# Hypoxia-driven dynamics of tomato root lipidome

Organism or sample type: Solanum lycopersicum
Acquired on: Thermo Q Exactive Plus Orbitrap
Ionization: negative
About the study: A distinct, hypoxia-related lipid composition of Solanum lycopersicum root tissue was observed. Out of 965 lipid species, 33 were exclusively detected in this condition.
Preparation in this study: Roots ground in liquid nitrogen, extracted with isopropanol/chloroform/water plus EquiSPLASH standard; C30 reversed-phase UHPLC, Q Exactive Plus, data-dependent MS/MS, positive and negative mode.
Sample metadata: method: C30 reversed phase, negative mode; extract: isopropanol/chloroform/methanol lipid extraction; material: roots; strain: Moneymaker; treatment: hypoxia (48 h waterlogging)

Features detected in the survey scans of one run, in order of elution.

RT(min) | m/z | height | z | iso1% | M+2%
18.37 | 814.576 | 6.8e4 | 1 | 24 | -
18.40 | 112.946 | 1.8e5 | - | - | -
18.40 | 112.980 | 1.7e5 | - | - | -
18.41 | 160.891 | 9.3e4 | - | - | -
18.42 | 113.024 | 1.7e5 | - | - | -
18.42 | 147.920 | 6.7e4 | - | - | -
18.44 | 158.990 | 1.1e5 | - | - | -
18.48 | 134.893 | 3.0e5 | - | - | -
18.48 | 112.945 | 1.6e5 | - | - | -
18.50 | 113.925 | 3.5e5 | - | - | -
18.51 | 112.980 | 1.8e5 | - | - | -
18.51 | 162.892 | 1.3e5 | - | - | -
18.51 | 128.958 | 5.8e4 | - | - | -
18.52 | 127.039 | 5.9e4 | - | - | -
18.56 | 113.987 | 5.5e5 | - | - | -
18.56 | 113.925 | 2.9e5 | - | - | -
18.57 | 117.935 | 5.0e5 | - | - | -
18.57 | 158.990 | 1.1e5 | - | - | -
18.57 | 158.968 | 5.8e4 | - | - | -
18.59 | 872.638 | 2.1e5 | 1 | 52 | 16
18.59 | 112.980 | 1.7e5 | - | - | -
18.59 | 112.981 | 1.3e5 | - | - | -
18.61 | 856.651 | 8.3e4 | 1 | 53 | -
18.61 | 127.039 | 5.9e4 | - | - | -
18.62 | 851.604 | 7.5e4 | 1 | 54 | 23
18.63 | 113.023 | 2.1e5 | - | - | -
18.67 | 117.935 | 5.3e5 | - | - | -
18.67 | 115.039 | 5.8e4 | - | - | -
18.68 | 156.894 | 8.9e4 | - | - | -
18.68 | 127.038 | 5.7e4 | - | - | -
18.71 | 113.925 | 3.3e5 | - | - | -
18.71 | 113.023 | 2.1e5 | - | - | -
18.71 | 112.944 | 1.5e5 | - | - | -
18.71 | 210.916 | 1.2e5 | - | - | -
18.74 | 200.858 | 2.0e5 | - | - | -
18.74 | 330.857 | 8.3e4 | - | - | -
18.74 | 333.856 | 8.0e4 | - | - | -
18.75 | 334.854 | 8.5e4 | - | - | -
18.76 | 259.900 | 1.1e5 | - | - | -
18.78 | 784.586 | 2.2e5 | 1 | 55 | 14
18.78 | 256.906 | 5.7e4 | - | - | -
18.80 | 336.855 | 1.2e5 | - | - | -
18.80 | 158.990 | 1.1e5 | - | - | -
18.80 | 998.721 | 8.3e4 | 1 | 53 | -
18.81 | 335.856 | 5.8e4 | - | - | -
18.82 | 113.023 | 2.2e5 | - | - | -
18.83 | 212.849 | 6.5e4 | - | - | -
18.84 | 290.865 | 7.0e4 | - | - | -
18.87 | 146.922 | 7.1e4 | - | - | -
18.87 | 317.006 | 5.8e4 | - | - | -
18.88 | 197.962 | 1.1e5 | - | - | -
18.88 | 294.950 | 9.8e4 | 1 | 16 | -
18.92 | 112.945 | 1.7e5 | - | - | -
18.92 | 101.940 | 6.2e4 | - | - | -
18.95 | 113.024 | 1.1e5 | - | - | -
18.96 | 113.925 | 3.5e5 | - | - | -
18.97 | 160.934 | 7.0e4 | - | - | -
18.99 | 130.928 | 1.5e5 | - | - | -
19.03 | 142.928 | 3.5e5 | 1 | 3 | -
19.03 | 189.888 | 6.0e4 | - | - | -
19.04 | 118.923 | 4.3e5 | - | - | -
19.04 | 213.910 | 2.0e5 | - | - | -
19.04 | 112.980 | 1.9e5 | - | - | -
19.04 | 112.945 | 1.7e5 | - | - | -
19.04 | 134.920 | 8.9e4 | - | - | -
19.04 | 161.893 | 7.2e4 | - | - | -
19.04 | 115.915 | 5.7e4 | - | - | -
19.05 | 184.889 | 8.2e4 | - | - | -
19.06 | 288.865 | 5.9e4 | - | - | -
19.07 | 149.936 | 3.3e5 | - | - | -
19.07 | 219.878 | 2.7e5 | - | - | -
19.07 | 146.926 | 8.8e4 | - | - | -
19.07 | 499.415 | 7.9e4 | 1 | 44 | -
19.07 | 280.898 | 6.4e4 | - | - | -
19.07 | 158.967 | 6.1e4 | - | - | -
19.08 | 860.638 | 1.8e5 | 1 | 50 | -
19.08 | 160.891 | 8.4e4 | - | - | -
19.08 | 143.034 | 8.2e4 | - | - | -
19.10 | 712.609 | 1.1e5 | 1 | 43 | 16
19.11 | 113.023 | 2.1e5 | - | - | -
19.12 | 826.587 | 9.8e4 | 1 | 51 | 23
19.15 | 780.597 | 1.7e5 | 1 | 53 | 14
19.16 | 100.924 | 2.1e5 | - | - | -
19.16 | 112.945 | 1.9e5 | - | - | -
19.16 | 112.980 | 1.8e5 | - | - | -
19.16 | 147.920 | 7.5e4 | - | - | -
19.19 | 113.024 | 1.6e5 | - | - | -
19.19 | 112.946 | 1.1e5 | - | - | -
19.22 | 142.928 | 3.1e5 | 1 | 3 | 13
19.23 | 117.935 | 5.2e5 | - | - | -
19.24 | 543.478 | 1.9e5 | 1 | 42 | 9
19.24 | 112.980 | 1.9e5 | - | - | -
19.24 | 699.589 | 8.0e4 | 1 | 45 | -
19.25 | 158.990 | 1.1e5 | - | - | -
19.25 | 118.935 | 8.9e4 | - | - | -
19.25 | 782.524 | 7.0e4 | - | - | -
19.27 | 890.684 | 1.4e5 | - | - | -
19.29 | 113.022 | 1.8e5 | - | - | -
19.29 | 130.928 | 1.5e5 | - | - | -
19.32 | 160.917 | 2.2e5 | - | - | -
